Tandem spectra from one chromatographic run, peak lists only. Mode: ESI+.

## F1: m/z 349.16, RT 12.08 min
164.9931, 9 | 238.8474, 7 | 253.2106, 12 | 267.0827, 8 | 289.1117, 12 | 303.2159, 22 | 305.1555, 11 | 313.0014, 12 | 317.1700, 10 | 321.2009, 10 | 330.1772, 22 | 331.0980, 100 | 332.1762, 23 | 349.1553, 17

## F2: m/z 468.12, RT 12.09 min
321.2529, 9 | 340.1498, 100 | 387.2720, 15 | 404.2925, 17 | 421.1325, 16 | 422.2175, 21 | 423.2980, 23 | 430.9149, 23 | 432.3455, 11 | 435.4928, 10 | 439.4070, 10 | 449.1633, 53 | 450.1129, 63 | 450.9992, 27

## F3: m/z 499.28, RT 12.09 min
183.1769, 6 | 216.2754, 8 | 217.1513, 6 | 299.2772, 11 | 371.2066, 6 | 404.7799, 9 | 409.2842, 10 | 410.2156, 12 | 435.2103, 6 | 437.2853, 10 | 455.2773, 100 | 463.1673, 24 | 481.0416, 67 | 482.0833, 19

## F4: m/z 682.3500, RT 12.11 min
257.2204, 21 | 485.1803, 20 | 512.2823, 21 | 598.8665, 41 | 637.9120, 20 | 638.5159, 43 | 644.2078, 27 | 648.2985, 17 | 654.8557, 19 | 663.7292, 25 | 664.2895, 100 | 670.7673, 20 | 672.6425, 19 | 673.7662, 27

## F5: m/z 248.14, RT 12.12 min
110.1210, 6 | 139.9639, 5 | 164.1416, 6 | 178.1711, 19 | 179.0084, 7 | 180.2022, 53 | 186.0952, 11 | 187.1972, 29 | 188.1788, 17 | 202.0807, 12 | 216.0512, 18 | 230.0557, 100 | 231.0382, 15 | 233.2277, 5

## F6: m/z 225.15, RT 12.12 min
125.0493, 3 | 164.9091, 12 | 169.1003, 3 | 179.1306, 8 | 180.1580, 2 | 181.0499, 9 | 183.0686, 5 | 183.7876, 3 | 189.1113, 6 | 197.1395, 3 | 206.9964, 100 | 208.1226, 5 | 210.2250, 3

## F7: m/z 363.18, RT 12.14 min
292.1533, 6 | 298.8013, 6 | 301.1233, 6 | 303.1768, 7 | 317.1731, 10 | 318.1511, 22 | 320.0628, 6 | 327.0614, 10 | 328.0668, 6 | 335.1550, 11 | 341.1108, 9 | 345.1086, 100 | 345.9806, 13 | 353.6808, 6

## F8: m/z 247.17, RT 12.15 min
186.0494, 15 | 187.0934, 100 | 201.1687, 5 | 203.0374, 3 | 219.1435, 6 | 229.0437, 25 | 229.9602, 3 | 238.2010, 2

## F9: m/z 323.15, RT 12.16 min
148.1521, 3 | 177.0590, 3 | 215.1488, 4 | 223.2339, 5 | 258.9937, 4 | 260.8161, 4 | 277.0049, 9 | 278.1985, 4 | 279.2491, 4 | 281.3423, 4 | 287.0614, 24 | 294.9232, 12 | 305.0876, 100 | 306.1683, 12

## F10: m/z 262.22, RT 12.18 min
173.2060, 7 | 174.2242, 5 | 188.1555, 8 | 190.0367, 91 | 202.1896, 6 | 204.2120, 15 | 206.2107, 8 | 216.0768, 6 | 217.8148, 6 | 219.0904, 100 | 220.1320, 30 | 234.1378, 11 | 244.1378, 64 | 245.0530, 37

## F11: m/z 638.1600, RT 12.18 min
420.2607, 10 | 500.0511, 11 | 524.3449, 11 | 535.0428, 12 | 537.0123, 8 | 557.0683, 8 | 583.2180, 9 | 593.1649, 19 | 594.1168, 44 | 602.2195, 12 | 606.2916, 8 | 618.8663, 18 | 620.0948, 100 | 628.5822, 14

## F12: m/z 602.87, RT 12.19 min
218.1158, 9 | 451.4104, 9 | 475.9768, 15 | 522.3079, 10 | 538.0013, 14 | 547.1586, 9 | 558.1140, 12 | 559.1299, 10 | 560.2747, 10 | 566.5027, 23 | 567.2102, 13 | 570.2161, 10 | 584.2048, 100 | 585.2211, 75

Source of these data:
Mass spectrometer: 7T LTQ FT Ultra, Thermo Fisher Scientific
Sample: method: reverse phase LC, positive ESI, FT-ICR; run type: pooled QC
Study: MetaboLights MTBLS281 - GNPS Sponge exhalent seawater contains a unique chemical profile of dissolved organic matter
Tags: Coral reef sea water
MassIVE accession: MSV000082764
